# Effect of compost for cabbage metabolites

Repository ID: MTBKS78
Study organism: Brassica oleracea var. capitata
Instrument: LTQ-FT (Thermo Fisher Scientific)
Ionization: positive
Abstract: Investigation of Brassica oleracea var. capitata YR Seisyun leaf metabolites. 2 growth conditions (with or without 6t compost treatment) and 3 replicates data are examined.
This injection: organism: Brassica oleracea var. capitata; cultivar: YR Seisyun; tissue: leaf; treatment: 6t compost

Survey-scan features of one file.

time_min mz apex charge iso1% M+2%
6.55 846.308 8.4e4 - - -
6.55 606.187 5.5e4 - - -
6.58 623.214 8.2e4 - - -
6.58 644.143 6.0e4 - - -
6.63 147.076 5.1e4 - - -
6.66 325.113 1.1e5 - - -
6.66 522.202 1.0e5 - - -
6.66 543.132 7.2e4 - - -
6.66 242.086 5.4e4 - - -
6.66 1139.651 4.9e4 1 77 -
6.69 381.079 1.9e5 - - -
6.69 380.032 8.0e4 1 22 -
6.72 263.016 1.1e5 - - -
6.74 235.181 1.3e5 1 20 -
6.74 377.041 4.9e4 - - -
6.77 242.087 1.1e5 - - -
6.77 810.415 1.0e5 1 35 -
6.85 424.040 6.7e5 - - -
6.85 344.083 3.6e5 - - -
6.85 461.996 2.1e5 - - -
6.88 541.118 1.3e6 - - -
6.88 731.123 5.2e5 - - -
6.91 308.091 1.1e6 1 13 -
6.91 159.113 4.8e5 - - -
6.91 308.088 2.8e5 1 19 -
6.91 308.085 2.1e5 - - -
6.91 477.120 1.6e5 - - -
6.91 541.100 1.6e5 - - -
6.91 342.139 1.4e5 - - -
6.91 159.111 1.3e5 - - -
6.91 159.112 9.2e4 - - -
6.91 664.116 8.8e4 - - -
6.91 159.113 7.8e4 - - -
6.94 249.123 8.3e4 - - -
7.16 235.181 1.3e5 - - -
7.38 235.180 1.7e5 1 22 -
7.44 360.150 5.7e4 - - -
7.44 376.029 5.3e4 - - -
7.47 235.179 5.4e4 - - -
7.58 377.041 5.3e4 1 27 83
7.84 210.061 7.2e4 - - -
8.36 235.180 1.4e5 - - -
8.89 380.033 7.3e4 - - -
8.98 235.180 1.4e5 1 22 -
9.39 1118.721 8.3e4 - - -
10.04 308.091 2.4e6 1 4 -
10.04 308.088 6.1e5 1 16 -
10.04 308.085 4.8e5 - - -
10.17 210.060 1.1e5 - - -
10.20 210.061 1.6e5 - - -
10.26 210.061 2.2e5 - - -
10.26 402.087 9.9e4 1 13 -
10.26 437.972 8.1e4 - - -
10.26 438.980 5.8e4 - - -
10.69 235.180 1.5e5 1 21 -
10.84 259.092 7.9e4 1 16 -
10.84 171.076 5.4e4 - - -
11.26 307.083 8.0e4 - - -
11.66 173.128 1.1e5 - - -
12.05 173.128 5.7e5 1 9 -
12.05 173.126 1.2e5 1 18 -
12.05 132.102 8.2e4 - - -
12.05 609.256 7.2e4 1 39 -
12.08 173.127 1.3e5 1 17 -
12.08 1232.789 5.7e4 1 72 -
12.11 173.128 7.1e5 1 7 -
12.14 173.129 6.1e4 - - -
12.17 263.142 1.7e5 - - -
12.24 223.108 6.8e4 - - -
12.30 235.180 1.8e5 1 20 -
12.30 268.104 7.3e4 - - -
12.43 173.129 1.1e5 - - -
12.48 609.270 5.4e4 - - -
12.51 173.128 3.5e5 1 13 -
12.51 173.126 6.7e4 - - -
12.93 342.141 6.6e4 - - -
13.07 235.180 1.7e5 - - -
13.07 469.353 5.4e4 - - -
13.22 235.179 5.0e4 - - -
13.54 469.353 5.5e4 - - -
13.66 235.180 1.7e5 1 17 -
13.73 325.139 2.0e5 1 11 -
13.77 235.180 1.8e5 1 16 -
14.16 442.097 6.7e4 - - -
14.19 328.088 1.7e5 - - -
14.19 310.077 1.1e5 - - -
14.50 506.186 9.4e4 1 18 -
14.53 482.089 6.8e4 - - -
14.56 235.180 2.0e5 - - -
14.63 207.112 5.2e5 1 20 -
14.63 166.086 4.0e5 1 8 -
14.63 630.141 1.0e5 1 26 -
14.63 166.084 8.0e4 - - -
14.66 207.110 1.2e5 1 15 -
14.66 166.084 1.0e5 - - -
14.66 207.114 9.4e4 - - -
14.66 795.220 5.2e4 - - -
14.69 207.113 7.3e5 1 14 -
14.69 166.086 5.4e5 1 6 -
14.80 471.103 9.8e4 1 21 -
14.83 385.106 1.1e5 - - -
14.86 482.089 2.0e5 - - -
15.13 220.118 5.2e4 - - -
15.16 235.180 2.1e5 - - -
15.22 354.078 2.3e5 1 16 9
15.64 235.180 2.3e5 - - -
15.89 810.414 1.9e5 - - -
15.95 609.280 4.8e5 - - -
15.95 380.032 1.1e5 - - -
16.07 379.038 5.4e4 - - -
16.10 392.148 8.0e4 1 12 -
16.10 378.031 6.4e4 - - -
16.10 236.184 5.0e4 - - -
16.13 1118.721 1.3e5 1 70 26
16.13 342.104 5.7e4 - - -
16.41 810.916 1.6e5 - - -
16.49 378.035 3.8e5 - - -
16.49 235.180 2.5e5 1 23 -
16.49 448.193 1.1e5 1 27 -
16.61 355.102 8.0e5 1 19 -
16.61 355.099 1.6e5 1 18 -
16.61 726.223 1.5e5 1 27 -
16.61 355.094 1.3e5 1 15 -
16.61 372.128 8.3e4 - - -
16.72 610.283 1.5e5 - - -
16.75 811.417 7.9e4 - - -
17.06 246.123 2.5e5 - - -
17.09 205.097 5.1e5 1 10 -
17.09 670.184 3.0e5 1 25 -
17.09 857.248 2.6e5 1 44 -
17.09 246.124 2.5e5 - - -
17.09 205.096 1.2e5 - - -
17.09 205.094 8.3e4 - - -
17.14 653.158 8.8e5 1 27 9
17.14 1021.262 1.1e5 1 45 -
17.14 1118.245 1.0e5 1 43 -
17.14 573.201 5.7e4 - - -
17.17 1101.220 6.9e4 - - -
17.20 369.111 1.3e6 1 17 6
17.20 817.173 6.7e5 1 34 11
17.20 449.068 2.7e5 1 12 -
17.20 1101.696 2.4e5 1 64 26
17.20 369.108 2.2e5 1 12 31
17.20 914.156 2.2e5 1 36 14
17.20 369.102 2.0e5 1 17 -
17.20 834.200 1.5e5 1 40 13
17.20 817.156 1.1e5 1 34 9
17.20 817.130 1.0e5 1 34 -
17.20 897.130 9.3e4 1 34 -
17.20 1265.234 8.0e4 1 70 -
17.20 1057.342 5.6e4 1 64 -
17.23 466.095 1.0e6 1 17 11
17.23 369.115 9.5e4 - - -
17.26 483.121 2.8e5 1 20 9
17.26 931.183 1.7e5 1 33 15
17.26 466.088 9.7e4 - - -
17.29 235.180 2.0e5 - - -
17.44 379.038 6.2e4 - - -
17.54 566.207 2.1e5 1 28 -
17.66 319.151 6.8e4 - - -
17.66 236.184 5.9e4 - - -
17.66 702.296 4.9e4 - - -
17.84 380.032 1.2e5 - - -
18.21 386.050 1.6e5 - - -
18.28 340.110 7.0e4 - - -
18.32 339.107 3.1e5 1 20 -
18.32 339.104 7.0e4 - - -
18.32 339.100 5.1e4 1 17 -
18.35 355.102 8.2e4 1 17 -
18.43 318.156 5.7e5 1 23 -
18.46 318.153 1.0e5 1 27 -
18.46 318.149 9.9e4 1 32 -
18.51 379.038 6.0e4 - - -
18.60 700.280 2.3e5 1 27 -
18.70 496.105 5.3e5 1 16 12
18.70 399.122 5.1e5 1 19 -
18.70 479.078 8.4e4 - - -
18.70 513.132 8.1e4 1 18 -
18.70 399.118 8.0e4 - - -
18.70 877.194 7.8e4 1 34 -
18.70 399.111 6.5e4 - - -
18.70 974.177 5.0e4 - - -
18.85 470.104 6.9e4 - - -
18.94 369.118 1.0e5 - - -
18.94 457.127 8.3e4 - - -
18.94 387.128 7.3e4 - - -
18.97 613.126 1.7e5 1 23 -
19.00 236.184 5.8e4 - - -
19.07 633.202 1.6e5 - - -
19.07 380.032 1.2e5 - - -
19.07 874.298 6.1e4 - - -
19.19 663.212 9.4e4 - - -
19.28 570.218 5.3e4 - - -
19.32 404.155 4.0e5 1 22 -
19.32 790.276 1.4e5 - - -
19.32 538.191 6.4e4 - - -
19.32 404.150 5.7e4 1 32 -
19.37 556.105 4.2e5 1 23 -
19.37 225.076 7.4e4 - - -
19.46 387.201 2.3e5 1 23 -
